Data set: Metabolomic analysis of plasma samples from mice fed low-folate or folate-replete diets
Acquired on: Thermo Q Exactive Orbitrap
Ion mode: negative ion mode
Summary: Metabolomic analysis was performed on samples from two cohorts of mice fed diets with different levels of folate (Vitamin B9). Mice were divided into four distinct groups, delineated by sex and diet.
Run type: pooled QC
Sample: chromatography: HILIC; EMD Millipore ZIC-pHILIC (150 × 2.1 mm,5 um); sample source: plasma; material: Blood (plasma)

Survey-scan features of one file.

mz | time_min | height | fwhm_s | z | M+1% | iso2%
242.873 | 13.41 | 9.1e4 | 15 | - | - | -
239.872 | 13.41 | 8.4e4 | 13 | - | - | -
234.933 | 13.41 | 4.5e4 | 115 | - | - | -
316.848 | 13.41 | 4.0e4 | 17 | - | - | -
156.895 | 13.41 | 3.9e4 | 12 | - | - | -
386.034 | 13.41 | 3.5e4 | 10 | - | - | -
312.850 | 13.41 | 3.2e4 | 18 | - | - | -
216.923 | 13.41 | 2.8e4 | 273 | - | - | -
161.895 | 13.41 | 2.1e4 | 17 | - | - | -
158.894 | 13.41 | 1.7e4 | 15 | - | - | -
320.897 | 13.43 | 8.5e4 | 321 | - | - | -
236.871 | 13.43 | 8.1e4 | 16 | - | - | -
318.849 | 13.43 | 6.5e4 | 13 | - | - | -
162.894 | 13.43 | 5.4e4 | 19 | - | - | -
160.893 | 13.43 | 3.6e4 | 17 | - | - | -
315.850 | 13.43 | 3.6e4 | 13 | - | - | -
317.850 | 13.43 | 3.3e4 | 12 | - | - | -
320.852 | 13.43 | 2.7e4 | 17 | - | - | -
164.896 | 13.43 | 2.4e4 | 12 | - | - | -
254.104 | 13.43 | 2.0e4 | 78 | - | - | -
314.848 | 13.43 | 1.9e4 | 17 | - | - | -
182.956 | 13.43 | 1.9e4 | 102 | - | - | -
92.026 | 13.43 | 1.6e4 | 44 | - | - | -
159.894 | 13.45 | 3.6e4 | 15 | - | - | -
277.932 | 13.45 | 2.4e4 | 166 | - | - | -
151.077 | 13.45 | 1.7e4 | 163 | - | - | -
216.965 | 13.45 | 1.5e4 | 21 | - | - | -
262.853 | 13.47 | 1.5e4 | 9 | - | - | -
207.140 | 13.49 | 1.6e4 | 80 | - | - | -
128.072 | 13.51 | 1.5e4 | 47 | - | - | -
236.106 | 13.53 | 6.2e4 | 325 | - | - | -
234.159 | 13.53 | 1.7e4 | 38 | - | - | -
82.030 | 13.53 | 1.6e4 | 56 | - | - | -
166.041 | 13.57 | 1.6e4 | 108 | - | - | -
243.082 | 13.61 | 2.4e4 | 21 | - | - | -
185.091 | 13.63 | 9.8e4 | 23 | - | - | -
291.056 | 13.63 | 5.8e4 | 22 | - | - | -
357.028 | 13.63 | 4.3e4 | 16 | - | - | -
219.067 | 13.63 | 3.1e4 | 16 | - | - | -
328.156 | 13.63 | 2.3e4 | 76 | - | - | -
